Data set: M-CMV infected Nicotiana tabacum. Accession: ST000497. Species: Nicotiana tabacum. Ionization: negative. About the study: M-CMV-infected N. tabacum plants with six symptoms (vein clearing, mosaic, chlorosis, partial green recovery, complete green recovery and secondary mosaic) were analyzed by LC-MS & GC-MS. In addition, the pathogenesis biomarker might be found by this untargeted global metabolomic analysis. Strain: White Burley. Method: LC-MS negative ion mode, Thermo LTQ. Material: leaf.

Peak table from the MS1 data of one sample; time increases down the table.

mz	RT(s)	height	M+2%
618.6	296	6.0e2	-
471.1	296	5.8e2	-
704.8	296	5.8e2	-
663.2	296	5.6e2	-
420.6	296	5.5e2	-
926.9	296	4.8e2	-
435.3	296	3.9e3	-
503.4	296	3.6e3	-
206.4	296	8.3e2	-
480.6	296	7.9e2	-
791.4	296	6.8e2	-
729.1	296	6.0e2	-
675.4	296	6.0e2	-
661.1	296	5.7e2	-
672.5	296	5.4e2	-
322.3	296	4.9e2	-
715.2	297	3.2e3	-
263.4	297	2.8e3	-
264.5	297	2.1e3	-
519.3	297	1.3e3	-
238.3	297	1.0e3	-
665.6	297	8.2e2	-
613.1	297	7.4e2	-
354.3	297	7.3e2	-
624.8	297	6.5e2	-
590.7	297	6.3e2	-
686.6	297	6.3e2	-
754.5	297	5.9e2	-
443.1	297	5.5e2	-
847.6	297	5.3e2	-
287.1	297	1.5e3	-
411.3	297	1.4e3	-
357.5	297	1.3e3	-
583.3	297	5.5e2	-
388.3	297	5.4e2	-
437.3	298	2.6e3	19
870.8	298	1.1e3	-
591.3	298	9.5e2	-
711.5	298	8.6e2	-
412.4	298	7.3e2	-
690.6	298	6.2e2	-
537.5	298	6.2e2	-
794.6	298	5.6e2	-
455.5	298	5.6e2	-
569.2	298	2.2e3	-
713.2	298	1.1e3	-
925.7	298	9.2e2	-
388.7	298	8.4e2	-
623.5	298	6.6e2	-
517.6	298	6.0e2	-
475.2	298	5.1e2	-
236.1	299	2.8e3	-
712.6	299	1.1e3	-
479.3	299	6.9e2	-
541.0	299	6.4e2	-
730.6	299	5.7e2	-
625.6	299	5.7e2	-
144.2	299	2.6e3	-
307.3	299	2.1e3	-
593.3	299	1.3e3	-
231.1	299	1.2e3	-
714.3	299	8.9e2	-
515.4	299	8.1e2	-
675.7	299	7.5e2	-
391.0	299	7.1e2	-
460.3	299	6.3e2	-
608.9	299	5.9e2	-
404.4	299	4.9e2	-
846.4	299	4.8e2	-
557.4	300	2.2e3	-
559.5	300	1.3e3	-
465.2	300	1.3e3	-
700.2	300	1.1e3	-
595.4	300	9.2e2	-
701.3	300	8.8e2	-
324.5	300	8.0e2	-
705.3	300	6.5e2	-
657.3	300	5.7e2	-
304.4	300	5.0e2	-
286.7	300	1.1e3	-
684.9	300	6.7e2	-
454.5	300	5.4e2	-
733.5	300	4.9e2	-
597.3	300	4.9e2	-
789.5	300	4.8e2	-
602.6	301	7.4e2	-
832.6	301	6.3e2	-
654.5	301	4.9e2	-
820.5	301	9.8e2	-
440.5	301	9.5e2	-
414.8	301	7.2e2	-
836.9	301	4.9e2	-
527.4	302	1.2e3	-
549.2	302	9.8e2	-
896.6	302	9.1e2	-
402.3	302	6.9e2	-
407.0	302	6.7e2	-
553.3	302	6.3e2	-
735.4	302	6.1e2	-
272.3	302	5.4e2	-
718.6	302	4.8e2	-
697.1	302	3.4e3	-
235.2	302	3.1e3	-
449.4	302	2.6e3	-
273.1	302	1.5e3	-
379.2	302	1.1e3	-
573.1	302	7.3e2	-
818.5	302	6.5e2	-
490.4	302	6.0e2	-
895.3	302	5.7e2	-
843.7	302	5.4e2	-
427.0	303	4.3e3	-
381.2	303	3.6e3	-
380.4	303	2.9e3	-
365.3	303	2.7e3	-
385.1	303	2.5e3	-
707.3	303	1.9e3	-
665.2	303	1.8e3	-
413.2	303	1.6e3	-
671.3	303	1.6e3	-
463.3	303	1.3e3	-
432.2	303	1.0e3	-
695.6	303	9.2e2	-
652.7	303	8.9e2	-
573.4	303	8.3e2	-
392.5	303	6.6e2	-
815.3	303	6.5e2	-
240.2	303	6.5e2	-
601.6	303	5.8e2	-
840.6	303	5.2e2	-
687.2	303	5.1e2	-
305.3	303	4.2e3	-
223.3	303	3.0e3	-
627.5	303	2.2e3	-
630.7	303	2.1e3	-
451.3	303	1.8e3	-
605.3	303	1.7e3	-
420.9	303	1.1e3	-
224.4	303	8.4e2	-
803.4	303	8.3e2	-
247.2	303	7.0e2	-
569.3	303	6.9e2	-
634.6	303	5.7e2	-
422.3	303	5.3e2	-
631.5	304	3.8e3	22
285.2	304	3.6e3	-
280.4	304	2.7e3	-
370.7	304	1.4e3	-
861.3	304	1.2e3	-
811.5	304	1.0e3	-
942.6	304	7.6e2	-
499.5	304	7.1e2	-
589.3	304	5.7e2	-
424.4	304	3.2e3	20
523.3	304	2.8e3	-
845.4	304	2.4e3	-
484.4	304	1.8e3	-
266.4	304	8.5e2	-
788.9	304	7.4e2	-
760.8	304	6.1e2	-
817.8	304	5.7e2	-
539.3	304	5.2e2	-
694.5	304	5.0e2	-
765.5	304	4.8e2	-
858.9	305	1.3e3	-
551.2	305	1.2e3	-
591.1	305	1.0e3	-
652.5	305	7.7e2	-
884.7	305	7.4e2	-
675.5	305	6.0e2	-
746.8	305	5.5e2	-
640.6	305	5.3e2	-
257.2	305	1.9e3	-
593.3	305	1.4e3	-
628.6	305	1.4e3	-
847.6	305	1.3e3	-
96.1	305	9.6e2	-
258.3	305	7.5e2	-
410.6	305	7.3e2	-
636.5	305	7.1e2	-
493.4	305	6.8e2	-
585.5	305	6.6e2	-
684.4	305	5.9e2	-
932.1	305	5.7e2	-
725.8	305	5.4e2	-
771.7	305	5.3e2	-
176.2	305	4.8e2	-
267.3	306	3.9e3	-
698.2	306	1.4e3	-
328.5	306	1.4e3	-
885.3	306	1.3e3	-
416.6	306	8.3e2	-
870.4	306	5.2e2	-
952.9	306	4.8e2	-
365.4	306	4.2e3	-
815.7	306	1.5e3	-
481.4	306	1.4e3	-
363.3	306	1.2e3	-
626.4	306	1.1e3	-
502.4	306	1.0e3	-
673.4	306	9.1e2	-
259.2	306	8.0e2	-
581.4	306	7.9e2	-
557.3	306	6.1e2	-
835.7	306	5.7e2	-
296.2	306	5.3e2	-
639.3	306	5.2e2	-
349.2	307	2.6e3	-
335.2	307	2.2e3	-
545.2	307	1.8e3	-
592.8	307	1.3e3	-
132.1	307	1.0e3	-
578.9	307	9.7e2	-
580.3	307	8.5e2	-
499.3	307	8.2e2	-
691.6	307	8.0e2	-
509.4	307	7.9e2	-
610.6	307	7.7e2	-
683.0	307	6.8e2	-
602.8	307	5.0e2	-
364.8	307	3.1e3	-
396.4	307	1.3e3	-
586.4	307	9.6e2	-
387.4	307	8.9e2	-
584.4	307	7.9e2	-
589.5	307	7.4e2	-
567.4	307	6.3e2	-
528.5	307	5.9e2	-
274.3	307	5.6e2	-
196.2	307	5.6e2	-
719.3	307	5.6e2	-
633.9	307	5.5e2	-
791.5	307	2.3e3	-
322.2	307	2.2e3	-
501.4	307	2.0e3	-
237.3	307	1.7e3	-
377.2	307	1.6e3	-
543.4	307	1.1e3	-
649.0	307	1.1e3	-
583.3	307	1.0e3	-
376.3	307	9.6e2	-
389.0	307	9.5e2	-
713.2	307	9.0e2	-
609.5	307	8.3e2	-
587.4	307	8.3e2	-
230.3	307	6.6e2	-
687.6	307	5.4e2	-
594.3	307	4.8e2	-
109.1	308	2.5e3	-
206.3	308	2.3e3	-
834.1	308	1.4e3	-
462.5	308	9.9e2	-
777.5	308	8.6e2	-
603.5	308	8.2e2	-
710.6	308	6.5e2	-
397.4	308	3.4e3	-
611.5	308	3.1e3	-
383.2	308	2.5e3	-
463.2	308	1.4e3	-
619.2	308	1.1e3	-
569.4	308	7.1e2	-
419.3	308	6.7e2	-
625.3	308	5.8e2	-
288.2	309	3.7e3	-
621.3	309	2.2e3	-
272.4	309	1.4e3	-
482.4	309	9.6e2	-
917.5	309	7.0e2	-
457.4	309	6.7e2	-
432.7	309	6.1e2	-
556.5	309	6.1e2	-
504.4	309	5.4e2	-
641.4	309	5.0e2	-
342.4	309	1.9e3	-
290.2	309	1.3e3	-
517.3	309	1.0e3	-
368.3	309	9.6e2	-
624.5	309	7.6e2	-
702.4	309	7.3e2	-
520.4	309	7.1e2	-
721.4	309	5.7e2	-
300.4	309	5.6e2	-
607.1	310	3.7e3	-
249.3	310	3.7e3	-
912.7	310	2.5e3	-
700.2	310	2.0e3	-
659.4	310	8.4e2	-
537.4	310	8.0e2	-
824.5	310	6.6e2	-
940.6	310	5.7e2	-
623.3	310	5.0e2	-
229.1	310	2.7e3	-
509.4	310	7.7e2	-
763.5	310	6.9e2	-
314.6	311	3.2e3	-
265.3	311	3.0e3	-
328.4	311	1.3e3	-
394.2	311	1.2e3	-
363.1	311	1.1e3	-
655.5	311	1.1e3	-
774.5	311	1.0e3	-
579.5	311	9.2e2	-
866.5	311	8.1e2	-
762.4	311	7.8e2	-
539.4	311	7.2e2	-
803.2	311	6.0e2	-
862.0	311	3.5e3	-
160.4	311	2.5e3	-
268.3	311	1.7e3	-
438.7	311	5.4e2	-
264.4	312	4.1e3	-
351.3	312	2.4e3	-
354.6	312	2.3e3	-
86.2	312	1.0e3	-
672.6	312	1.0e3	-
663.2	312	9.2e2	-
632.7	312	9.0e2	-
286.6	312	7.6e2	-
290.2	312	3.5e3	-
412.3	312	2.5e3	-
921.5	312	2.1e3	-
727.5	312	1.9e3	-
475.4	312	1.1e3	-
696.6	312	9.8e2	-
666.8	312	9.0e2	-
755.4	312	7.7e2	-
512.6	312	7.7e2	-
378.4	312	7.4e2	-
442.6	312	7.1e2	-
514.4	312	7.0e2	-
508.5	312	6.1e2	-
193.3	313	4.2e3	-
833.0	313	3.3e3	-
415.2	313	3.0e3	-
393.4	313	2.8e3	-
460.4	313	2.8e3	-
579.2	313	1.9e3	-
474.5	313	1.4e3	-
813.6	313	1.4e3	-
463.5	313	1.4e3	-
689.5	313	9.9e2	-
665.5	313	9.7e2	-
794.6	313	8.3e2	-
490.5	313	8.0e2	-
741.6	313	5.6e2	-
428.3	313	5.1e2	-
451.5	313	4.3e3	-
629.4	313	4.2e3	-
369.4	313	2.2e3	-
431.3	313	2.2e3	-
429.3	313	1.7e3	-
757.1	313	1.5e3	-
402.2	313	1.2e3	-
453.6	313	1.2e3	-
797.4	313	9.3e2	-
798.3	313	9.0e2	-
436.6	313	5.2e2	-
464.5	314	1.8e3	-
320.4	314	1.8e3	-
671.1	314	1.6e3	-
391.4	314	1.4e3	-
911.4	314	1.4e3	-
744.8	314	7.5e2	-
923.6	314	5.0e2	-
909.8	314	4.9e2	-
221.3	314	2.4e3	-
893.3	314	9.2e2	-
555.5	314	9.0e2	-
468.4	314	7.1e2	-
698.7	315	3.3e3	-
858.5	315	2.5e3	-
551.2	315	2.4e3	-
254.5	315	2.3e3	-
465.4	315	1.7e3	-
411.4	315	1.5e3	-
592.5	315	1.4e3	-
467.4	315	1.3e3	-
537.2	315	1.3e3	-
379.3	315	1.2e3	-
466.5	315	1.0e3	-
280.5	315	9.2e2	-
545.5	315	6.0e2	-
245.1	315	5.6e2	-
427.7	315	2.3e3	-
327.3	315	1.7e3	-
208.3	315	8.2e2	-
236.3	315	7.2e2	-
110.1	315	7.0e2	-
823.6	315	6.7e2	-
206.3	315	6.1e2	-
529.3	316	2.9e3	-
612.5	316	7.1e2	-
434.4	316	6.6e2	-
781.5	316	6.3e2	-
383.3	316	2.7e3	-
651.5	316	2.5e3	-
336.5	316	1.1e3	-
896.4	316	9.3e2	-
456.6	317	1.6e3	-
389.3	317	1.3e3	-
